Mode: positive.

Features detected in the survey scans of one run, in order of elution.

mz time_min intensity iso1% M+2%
755.054 3.40 4.2e3 - -
655.339 3.41 5.4e3 - -
998.753 3.41 5.4e3 - -
830.458 3.41 5.3e3 - -
922.502 3.42 4.0e3 - -
991.504 3.42 4.3e3 - -
654.343 3.42 4.2e3 - -
203.063 3.43 8.5e3 - -
279.092 3.43 7.9e3 - -
721.384 3.43 6.1e3 83 -
255.942 3.43 1.7e4 - -
881.225 3.43 3.8e3 - -
805.186 3.44 8.1e3 - -
805.587 3.44 7.1e3 - -
805.787 3.44 5.2e3 - -
344.874 3.44 3.7e3 - -
805.384 3.44 7.3e3 - -
932.945 3.45 4.6e3 - -
759.192 3.45 3.9e3 - -
638.013 3.46 4.8e3 135 -
703.573 3.46 4.2e3 - -
723.864 3.47 7.7e3 - -
563.116 3.47 6.4e3 - -
904.497 3.47 4.6e3 - -
834.923 3.48 6.9e3 - -
835.077 3.48 6.4e3 - -
469.435 3.48 4.9e3 - -
304.247 3.48 9.4e3 17 -
775.426 3.48 7.9e3 - -
229.143 3.48 3.7e3 - -
723.997 3.48 3.7e3 - -
231.907 3.49 5.6e3 - -
218.151 3.49 3.9e3 - -
835.229 3.49 5.7e3 - -
331.209 3.50 7.4e3 16 -
577.365 3.50 3.6e3 64 -
255.942 3.51 1.7e4 - -
98.983 3.51 4.6e3 - -
316.056 3.52 1.5e4 - -
198.940 3.52 1.4e4 - -
318.879 3.52 9.9e3 - -
280.099 3.52 8.1e3 - -
188.917 3.52 7.8e3 - -
101.950 3.52 7.4e3 - -
216.950 3.52 4.2e3 - -
167.012 3.52 1.7e4 - -
185.022 3.52 6.6e3 - -
599.380 3.52 3.9e3 58 -
622.921 3.53 5.0e3 - -
193.131 3.54 7.3e3 - -
620.255 3.54 4.4e3 53 -
623.122 3.54 3.8e3 - -
712.048 3.55 1.6e4 125 -
678.770 3.56 7.6e3 - -
678.570 3.56 7.4e3 - -
678.974 3.56 4.9e3 - -
678.370 3.56 4.5e3 - -
847.706 3.56 3.6e3 58 -
848.218 3.56 7.3e3 - -
847.962 3.56 7.2e3 67 -
779.409 3.57 1.0e4 110 -
779.400 3.57 9.6e3 119 -
732.954 3.59 3.9e3 99 -
706.870 3.60 1.8e4 75 -
714.855 3.60 1.7e4 72 -
476.907 3.60 1.4e4 79 -
613.341 3.60 1.1e4 68 -
725.844 3.60 6.1e3 78 -
733.825 3.60 5.4e3 76 -
236.168 3.60 4.6e3 - -
717.859 3.60 4.2e3 - -
760.409 3.61 3.7e3 119 -
633.844 3.62 5.8e3 36 -
217.104 3.62 5.7e3 - -
199.131 3.62 5.2e3 - -
149.059 3.62 1.5e4 10 -
118.064 3.62 7.7e3 - -
295.049 3.62 3.9e3 - -
687.430 3.62 3.6e3 61 -
703.573 3.63 7.4e3 - -
646.577 3.63 6.2e3 55 -
646.322 3.63 4.9e3 106 -
90.526 3.63 4.6e3 - -
215.092 3.63 4.1e3 - -
282.903 3.63 3.9e3 - -
312.153 3.63 3.8e3 - -
736.392 3.64 1.0e4 57 -
736.146 3.64 6.4e3 141 -
371.264 3.64 4.7e3 - -
736.401 3.65 1.0e4 55 -
788.930 3.65 6.3e3 56 -
331.203 3.65 4.3e3 - -
768.421 3.65 4.1e3 - -
921.896 3.65 3.9e3 - -
788.677 3.65 3.9e3 138 -
768.584 3.65 3.7e3 - -
199.189 3.66 4.3e3 - -
922.097 3.66 3.8e3 - -
731.462 3.66 3.6e3 78 -
257.979 3.67 6.0e3 - -
